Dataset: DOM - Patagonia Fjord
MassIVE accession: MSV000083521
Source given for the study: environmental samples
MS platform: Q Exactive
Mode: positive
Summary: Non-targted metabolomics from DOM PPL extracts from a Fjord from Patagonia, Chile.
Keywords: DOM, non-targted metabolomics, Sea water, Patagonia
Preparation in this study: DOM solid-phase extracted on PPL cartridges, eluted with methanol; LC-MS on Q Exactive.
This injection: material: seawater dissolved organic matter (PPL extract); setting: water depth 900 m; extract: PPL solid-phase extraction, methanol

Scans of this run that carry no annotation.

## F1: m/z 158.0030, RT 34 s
masses = [78.9972,97.0076,106.9919,120.0236,125.0025,130.0078,148.0183,158.0028];
heights = [16,41,66,1,100,2,3,3];

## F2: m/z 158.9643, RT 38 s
masses = [76.9282,80.9481,82.9452,90.9767,97.0078,99.9800,106.9919,117.9905,125.0028,126.0058,128.9510,135.9455,136.0011,141.0063,154.0117];
heights = [3,9,2,100,2,13,2,87,4,1,1,1,53,3,1];

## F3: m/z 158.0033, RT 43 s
masses = [78.9973,79.0215,80.0207,80.0248,84.9599,97.0077,102.9703,106.9921,120.0237,125.0026,130.0080,148.0185,158.0027];
heights = [13,27,6,17,11,39,1,56,1,100,2,3,2];

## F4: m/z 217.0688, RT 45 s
masses = [80.9480,82.9450,97.0076,97.1012,125.0964,128.9509,134.8528,134.8867,139.0005,139.0759,146.9611,156.9752,157.0112,157.1011,161.9400,174.9865,175.8799,179.9503,180.0272,185.0422,188.9732,193.8899,193.9790,193.9966,199.0034,199.1111,211.9011,217.0686];
heights = [3,2,2,2,2,1,7,2,7,1,2,2,100,2,3,2,5,4,2,1,2,15,3,2,4,1,2,57];

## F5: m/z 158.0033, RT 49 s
masses = [78.9973,79.0214,80.0248,84.9599,97.0077,102.9703,106.9920,120.0236,125.0026,130.0079,148.0185,158.0029];
heights = [14,3,3,9,40,1,61,1,100,2,3,2];

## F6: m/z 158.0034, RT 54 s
masses = [78.9973,97.0077,106.9920,120.0236,123.1167,125.0026,130.0079,148.0185,158.0028];
heights = [12,40,58,1,1,100,2,3,2];

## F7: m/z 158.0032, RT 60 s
masses = [78.9973,97.0077,106.9920,120.0237,125.0026,130.0080,148.0186,158.0030];
heights = [12,39,58,1,100,2,2,3];

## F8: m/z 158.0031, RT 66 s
masses = [78.9973,97.0077,106.9920,120.0238,125.0026,130.0079,148.0185,158.0030];
heights = [12,39,60,1,100,2,3,3];

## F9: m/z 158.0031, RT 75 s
masses = [78.9973,97.0077,98.0600,106.9920,125.0026,130.0078,148.0185,158.0031];
heights = [12,37,1,58,100,2,2,2];

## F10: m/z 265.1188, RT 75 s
masses = [95.0492,99.0442,107.0857,109.0649,135.0806,145.1013,147.0805,159.0802,175.1236,177.1026,178.0866,187.1116,190.1224,202.0860,203.1179,204.1025,205.0977,205.1222,219.1143,220.0974,221.1284,229.0977,230.0818,247.0707,247.1082,247.1474,248.0914,265.1204];
heights = [1,1,1,1,1,1,1,1,1,1,1,1,2,1,2,3,1,1,4,2,3,2,2,1,23,2,3,100];

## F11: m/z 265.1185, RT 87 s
masses = [99.0441,107.0856,109.0650,110.0600,123.0802,135.0805,147.0808,159.1167,162.0914,176.1072,177.1032,202.0862,202.1240,203.1183,204.1024,205.0977,219.0777,219.1144,219.1494,220.0971,221.1278,229.0990,237.1241,247.0707,247.1082,247.1485,248.0903,265.1204];
heights = [2,2,1,1,1,2,1,1,1,2,1,1,1,2,1,2,1,3,2,2,2,1,1,2,14,2,3,100];

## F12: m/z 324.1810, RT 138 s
masses = [105.0703,124.0764,174.0918,216.1029,218.0834,218.1190,224.1289,232.0966,234.1142,260.0902,260.1310,261.1243,262.1093,264.1255,264.1577,278.1054,278.1468,278.1773,279.1356,288.0896,288.1284,289.1187,306.1002,306.1380,306.1726,307.0951,307.1285,324.1824];
heights = [1,1,1,1,1,1,1,1,1,1,1,1,1,1,1,2,1,1,1,1,1,1,3,3,2,1,3,100];

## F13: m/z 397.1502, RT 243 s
masses = [109.0649,157.1014,173.0961,201.0917,215.1068,227.1072,231.1023,241.1225,243.1015,243.1380,255.1017,269.1176,271.1332,273.1127,287.1284,297.1126,315.1234,315.1593,319.1196,333.1345,343.1181,351.1452,361.1296,361.1675,362.1262,379.1398,380.1332,397.1546];
heights = [31,33,37,35,41,34,31,36,31,37,34,44,36,40,65,37,89,35,31,86,46,41,84,32,31,100,33,71];

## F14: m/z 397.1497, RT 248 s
masses = [109.0649,173.0959,187.1115,189.0910,199.1118,201.0907,203.1071,213.1273,215.1072,227.1070,229.1223,241.1226,243.1377,245.1174,259.1327,269.1176,271.1328,273.1125,287.1281,297.1122,315.1231,333.1344,343.1179,351.1462,361.1292,379.1392,380.1322,397.1444];
heights = [34,36,33,32,32,34,34,34,33,43,32,43,34,38,33,54,37,47,74,46,92,100,46,44,86,96,32,74];

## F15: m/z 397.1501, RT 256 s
masses = [173.0963,187.1119,189.0913,199.1116,203.1072,215.1071,227.1070,231.1018,241.1229,243.1382,245.1172,255.1026,259.1335,269.1177,271.1331,273.1125,287.1281,297.1125,315.1229,315.1590,333.1341,343.1182,351.1467,361.1289,361.1666,379.1394,380.1332,397.1461];
heights = [35,32,30,30,29,33,35,33,35,31,38,33,29,53,31,52,72,35,77,33,82,49,33,77,29,100,30,62];

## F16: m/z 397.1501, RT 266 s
masses = [171.1169,173.0960,185.0963,199.1116,201.0911,203.1062,215.1065,227.1072,229.1222,241.1224,243.1380,245.1171,269.1173,271.1329,273.1119,287.1278,297.1124,305.1387,315.1227,315.1591,319.1183,333.1338,343.1175,343.1547,351.1449,361.1286,361.1662,379.1373];
heights = [35,36,35,41,33,34,38,44,35,55,37,43,56,41,50,71,44,35,92,48,35,98,46,33,50,94,42,100];

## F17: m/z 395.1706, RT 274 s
masses = [199.1118,215.1067,227.1071,229.1222,241.1226,243.1014,243.1383,257.1170,267.1378,271.0970,271.1326,285.1124,285.1484,287.1281,299.1278,303.1232,313.1070,313.1436,317.1392,331.1176,331.1546,341.1387,349.1286,359.1121,359.1500,377.1231,377.1625,395.1734];
heights = [36,44,34,45,37,37,37,38,42,33,43,46,50,37,38,42,45,77,35,75,81,48,52,44,84,69,95,100];

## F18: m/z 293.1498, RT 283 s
masses = [98.0601,112.0757,119.0855,124.0759,133.1012,145.1010,157.1012,159.1169,164.0707,173.0962,178.0863,181.0975,187.1123,191.1055,196.0969,201.1272,202.1226,204.1385,205.1212,215.1055,229.1218,230.1178,232.1331,247.1421,248.1282,257.1167,275.1321,276.1230];
heights = [32,19,15,16,14,15,15,26,35,17,89,27,27,18,89,19,67,21,16,14,26,26,18,27,100,14,29,22];

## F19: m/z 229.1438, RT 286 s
masses = [81.0700,93.0699,95.0855,97.0648,101.0597,107.0855,109.0648,109.1012,111.0804,113.0597,119.0855,121.1012,123.0804,123.1167,131.0703,133.1010,135.0804,141.0909,147.1168,151.1117,153.0909,165.1274,169.1223,171.1016,175.1117,193.1223,211.1327,229.1412];
heights = [5,5,6,8,53,15,8,13,10,34,40,6,30,19,6,8,6,5,100,96,7,8,8,9,16,30,20,67];

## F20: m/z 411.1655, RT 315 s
masses = [157.1013,199.1111,213.1275,227.1073,229.1223,241.1227,255.1380,259.1321,269.1176,283.1330,285.1487,287.1282,301.1438,305.1384,311.1282,329.1384,329.1751,333.1342,347.1497,357.1313,357.1697,365.1594,375.1414,375.1885,376.1445,393.1533,394.1516,411.1609];
heights = [37,35,37,36,40,35,35,41,37,51,39,50,74,39,44,95,38,35,100,41,38,52,92,38,54,99,46,67];

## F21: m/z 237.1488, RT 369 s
masses = [93.0699,95.0856,97.0648,107.0856,109.0648,109.1013,119.0855,121.1012,123.0804,125.0961,131.0855,133.1011,135.0804,135.1168,137.0961,139.0753,149.0960,151.1116,159.1169,161.0961,173.1325,177.0911,177.1274,179.1066,191.1429,201.1273,219.1380,237.1466];
heights = [4,4,4,5,6,5,12,5,15,5,4,5,4,7,23,14,4,3,22,10,5,4,16,40,3,5,13,100];

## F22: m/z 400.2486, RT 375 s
masses = [204.1747,243.1019,255.1377,257.1539,259.1328,273.1487,277.1432,283.1325,287.1277,291.1587,301.1431,301.1793,305.1381,319.1537,319.1904,323.1483,329.1379,329.1745,337.1270,337.1643,347.1484,347.1858,351.1432,359.1460,365.1593,365.1968,383.1709,400.2479];
heights = [59,3,4,3,5,7,3,3,3,5,9,3,5,13,5,3,4,3,3,9,14,5,5,4,21,5,8,100];

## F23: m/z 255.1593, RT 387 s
masses = [93.0699,95.0856,97.0648,99.0441,101.0598,107.0856,109.0648,109.1012,111.0805,119.0856,121.1012,123.0804,135.0804,135.1168,137.0961,139.0753,149.0961,151.0754,159.1169,167.1067,177.0911,177.1274,179.0707,179.1066,197.1171,209.1171,219.1378,255.1570];
heights = [14,31,38,29,10,15,39,18,11,13,26,100,15,13,50,20,11,19,25,11,10,13,11,40,10,19,10,62];

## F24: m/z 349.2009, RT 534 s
masses = [91.0543,95.0855,107.0855,119.0855,163.1118,173.0960,193.0856,197.1322,203.1063,211.1482,219.1017,221.1172,229.1226,247.0966,257.1536,261.1483,265.1064,269.1900,271.1688,275.1643,276.1716,285.1848,289.1407,291.1567,303.1946,313.1796,331.1900,349.1985];
heights = [9,6,7,6,6,6,16,7,13,10,17,12,9,10,29,9,7,7,6,13,7,16,6,11,10,12,24,100];

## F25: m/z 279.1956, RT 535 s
masses = [81.0700,93.0699,95.0856,107.0856,109.0649,109.1012,119.0855,121.1012,123.0804,133.1012,137.0960,141.0910,145.1012,147.1169,149.0236,149.0598,159.1168,161.1325,163.1118,165.0911,167.0703,203.1430,219.1379,223.1330,243.1744,261.1487,261.1850,279.1933];
heights = [4,3,6,5,5,4,5,8,30,5,3,4,4,3,5,10,6,5,4,3,13,4,3,53,3,4,9,100];

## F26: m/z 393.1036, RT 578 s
masses = [95.0856,126.0525,268.2635,290.2454,293.1729,335.3033,349.3178,351.0566];
heights = [1,79,44,82,2,100,1,9];

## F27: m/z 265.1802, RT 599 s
masses = [81.0701,85.0649,95.0856,105.0700,107.0856,109.1012,119.0855,121.1013,123.0805,131.0856,133.1012,135.0805,135.1167,145.1013,149.0234,159.1170,163.1118,168.9971,173.1326,183.1168,187.1483,191.1065,201.1274,205.1588,219.1712,233.1538,247.1697,265.1826];
heights = [20,61,26,20,22,22,22,20,25,19,22,25,17,24,29,32,30,21,29,18,20,51,29,18,22,31,20,100];

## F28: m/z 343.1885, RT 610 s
masses = [81.0684,83.0840,88.0740,93.0683,95.0837,97.0631,97.0994,99.0422,105.0680,107.0836,109.0630,109.0994,119.0836,121.0994,123.0785,131.0852,133.0992,135.1150,145.0994,149.0941,167.0686,195.0635,240.2323,282.2792,325.1803,325.2174,326.3052,343.1892];
heights = [3,2,2,3,5,2,2,2,3,3,2,4,3,3,3,2,2,2,2,3,2,2,7,100,3,2,16,50];

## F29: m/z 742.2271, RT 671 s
masses = [91.0574,160.9733,161.0628,217.0712,223.0638,225.0424,227.0221,229.0013,268.9781,277.0377,283.0303,285.0094,291.0900,295.0485,299.0618,319.0848,351.0568,355.0700,359.0287,365.1088,371.1013,393.1035,425.0754,467.1233,499.0936,541.1412,573.1106,647.1319];
heights = [10,3,9,70,4,7,11,6,3,7,2,16,10,15,13,10,100,19,3,3,6,26,99,15,24,7,7,9];

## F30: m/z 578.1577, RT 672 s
masses = [75.0263,81.0699,91.0574,93.0365,109.1012,114.0733,115.0753,117.0911,121.1011,123.0803,133.1014,145.0317,175.1331,233.1758,324.9856,326.9648,342.9972,344.9766,357.0491,359.0287,367.9926,399.0056,415.0369,431.0686,433.0477,473.0669,473.1152,501.0746];
heights = [2,1,44,2,1,3,3,15,1,2,1,11,6,3,1,4,2,83,16,29,2,2,100,18,9,1,4,3];

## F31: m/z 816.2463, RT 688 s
masses = [91.0574,160.9736,161.0630,167.0555,217.0712,223.0635,225.0428,227.0222,229.0013,268.9787,277.0379,285.0096,291.0898,295.0485,299.0618,303.0201,319.0847,351.0568,355.0700,359.0285,371.1012,373.0807,393.1036,425.0753,429.0884,467.1233,499.0941,721.1516];
heights = [21,3,5,4,81,2,4,6,4,4,6,27,13,15,11,3,8,100,43,11,15,4,22,41,4,4,16,4];

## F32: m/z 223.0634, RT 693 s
masses = [89.0596,121.1013,123.0805,205.1220,223.0639];
heights = [18,14,23,13,100];

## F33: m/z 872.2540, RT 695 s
masses = [85.9897,91.0574,93.0362,143.0523,149.0451,161.0630,167.0552,217.0712,223.0638,225.0430,227.0239,239.0934,285.0105,291.0900,299.0623,344.9760,351.0569,355.0702,359.0305,365.1090,418.9950,425.0749,499.0946,573.1134,727.1486,789.2410,795.1705,812.2660];
heights = [1,10,2,6,3,20,7,87,2,6,2,2,5,12,10,2,100,7,3,6,3,34,38,41,2,2,16,2];

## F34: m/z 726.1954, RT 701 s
masses = [91.0574,149.0448,167.0554,219.0507,223.0638,225.0431,227.0221,268.9785,281.0505,283.0305,285.0097,297.0826,299.0618,309.0462,325.0408,325.0779,342.9973,344.9767,353.0359,355.0705,357.0493,359.0285,367.0884,415.0370,418.9954,427.0546,431.0678,489.0546];
heights = [35,6,13,7,34,36,7,12,7,7,36,7,51,9,15,6,8,19,16,7,37,100,7,25,28,47,6,12];

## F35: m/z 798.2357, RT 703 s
masses = [91.0574,143.0524,149.0451,161.0629,167.0559,217.0713,223.0635,225.0430,239.0955,277.0381,285.0096,291.0903,295.0486,299.0607,344.9758,351.0568,355.0696,359.0291,393.1046,415.0372,425.0756,425.1342,460.9471,467.1243,499.0941,573.1115,721.0234,721.1495];
heights = [18,9,6,30,10,100,4,6,5,3,9,14,6,12,4,51,8,5,5,2,47,3,3,4,79,4,2,43];

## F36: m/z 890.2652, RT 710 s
masses = [91.0574,143.0525,160.9735,161.0629,167.0557,217.0714,223.0645,225.0434,227.0228,229.0019,245.0659,277.0388,285.0099,291.0906,295.0481,299.0611,319.0857,351.0569,355.0695,359.0285,365.1084,371.1008,393.1045,425.0753,429.0890,499.0954,573.1123,795.1725];
heights = [23,8,5,19,11,100,4,10,5,5,5,6,21,18,11,16,6,71,28,21,5,8,6,27,6,18,17,17];

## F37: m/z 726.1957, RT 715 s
masses = [91.0574,93.0367,145.0315,149.0449,167.0555,191.0553,219.0503,223.0638,225.0430,239.0950,285.0097,299.0618,325.0411,344.9763,353.0359,355.0701,357.0491,359.0285,371.1007,399.0573,400.9841,415.0366,418.9952,427.0546,475.0034,489.0553,493.0142,563.0740];
heights = [74,6,27,25,60,10,10,33,27,6,25,44,8,8,11,19,29,79,6,9,18,11,100,39,26,44,7,15];

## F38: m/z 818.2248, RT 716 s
masses = [91.0575,145.0314,149.0448,167.0556,219.0504,223.0638,225.0431,227.0225,239.0953,268.9787,279.0168,281.0518,285.0096,297.0819,299.0621,344.9768,355.0701,357.0499,359.0287,371.1024,415.0368,418.9952,427.0544,431.0682,473.0758,475.0050,501.0746,563.0743];
heights = [85,16,19,51,11,56,48,9,13,8,8,11,41,9,100,55,60,37,94,26,71,19,24,16,10,20,7,17];

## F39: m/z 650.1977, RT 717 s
masses = [89.0598,91.0576,158.9767,160.9735,161.0631,167.0556,187.0075,189.0047,217.0713,223.0636,225.0430,285.0086,295.0486,351.0570,359.0264,369.0681,393.1040,400.9843,418.9957,425.0756,467.1230,499.0941,573.1160,615.1620];
heights = [1,3,1,6,2,2,2,5,13,3,4,1,2,100,2,2,36,1,8,82,12,11,2,2];

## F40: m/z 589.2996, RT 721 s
masses = [121.9703,123.0416,142.9390,239.0867,265.1034,385.1779,453.1649,469.3503,475.4120,489.4293,509.3439,589.2994];
heights = [1,2,2,1,1,11,3,10,1,1,2,100];

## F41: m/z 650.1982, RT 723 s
masses = [75.0264,85.1012,89.0598,91.0576,93.0367,133.0860,143.0523,161.0629,167.0555,177.1121,217.0713,351.0570,418.9951,425.0759,499.0979,553.4321,570.4560,573.1132,615.1595];
heights = [1,2,8,2,1,5,15,41,1,1,37,35,5,5,1,3,1,100,2];

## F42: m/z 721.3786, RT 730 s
masses = [79.0525,91.0572,239.0854,601.4287,721.3775];
heights = [1,2,2,12,100];

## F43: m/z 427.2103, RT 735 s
masses = [85.9393,123.0419,123.0805,142.9386,209.0785,231.9812,324.3267,347.2533,385.1791,386.1819,427.2101];
heights = [1,2,1,16,1,1,16,2,10,87,100];

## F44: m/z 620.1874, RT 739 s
masses = [89.0597,91.0572,104.1255,154.1486,212.1585,225.0430,273.2525,281.0505,283.0309,285.0103,289.0739,299.0619,355.0689,363.0932,437.0564,437.1122,506.7885];
heights = [2,3,2,1,2,5,2,3,2,6,20,35,3,100,2,28,2];

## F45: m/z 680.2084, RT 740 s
masses = [80.9479,91.0575,131.0524,149.0450,167.0554,169.0351,189.0778,207.0869,225.0441,283.0302,285.0109,299.0623,311.0260,323.0613,344.9762,359.0257,365.1089,400.9841,402.9660,415.0371,418.9952,439.2039,489.0554,495.2650,505.0862,545.1188,551.3297,607.3922];
heights = [5,46,34,20,46,9,5,24,5,7,20,32,9,13,60,6,8,12,6,61,100,8,28,15,4,6,6,6];

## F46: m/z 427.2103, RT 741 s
masses = [89.0596,97.0648,123.0417,142.9387,185.0784,223.0946,267.1203,324.3261,347.2532,385.1779,386.1820,401.1034,427.2102];
heights = [1,1,1,16,1,1,1,11,2,9,74,1,100];

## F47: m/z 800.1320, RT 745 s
masses = [91.0575,145.0317,149.0449,167.0555,219.0505,223.0639,225.0432,227.0221,239.0950,279.0173,281.0508,283.0305,285.0098,297.0827,299.0619,344.9767,355.0702,357.0494,359.0287,371.1012,415.0370,418.9954,427.0547,429.0894,431.0683,460.9518,475.0036,563.0745];
heights = [87,13,19,49,9,69,57,11,11,7,10,7,42,10,100,45,54,29,85,16,67,19,19,7,15,7,19,10];

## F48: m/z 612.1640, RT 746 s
masses = [91.0575,167.0556,223.0639,225.0432,227.0222,239.0954,266.9996,268.9783,281.0510,283.0310,285.0098,297.0826,299.0620,303.0210,355.0703,371.1018,373.0808,532.3904];
heights = [14,2,38,34,5,1,1,3,10,5,19,13,100,1,56,4,7,2];

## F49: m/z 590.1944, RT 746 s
masses = [123.0418,131.0827,174.1374,178.9443,217.0720,351.0564,386.1812,454.1668,499.0937,541.1408];
heights = [5,4,5,5,9,46,28,9,78,100];

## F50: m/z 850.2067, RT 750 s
masses = [91.0574,102.9945,149.0450,167.0555,221.0845,223.0639,225.0431,227.0226,239.0951,281.0507,283.0300,285.0098,297.0820,299.0619,344.9764,355.0702,357.0494,359.0287,371.0997,415.0369,418.9948,431.0685,460.9513,475.0031,478.9628,493.0156,549.0231,563.0752];
heights = [92,6,32,77,8,43,42,10,28,12,9,41,6,100,40,31,21,60,6,45,19,8,20,32,9,10,6,11];

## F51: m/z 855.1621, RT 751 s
masses = [91.0575,92.0569,93.0541,149.0449,167.0555,168.0559,169.0526,223.0629,224.0655,225.0432,225.0618,227.0413,239.0955,287.0070,299.0617,300.0621,301.0595,302.0608,344.9783,346.9766,361.0275,362.0272,416.0367,417.0376,418.0338,478.0039,717.1553,855.1619];
heights = [35,5,5,14,22,5,5,7,5,8,5,7,6,5,12,16,21,10,8,5,6,5,5,5,8,6,4,100];
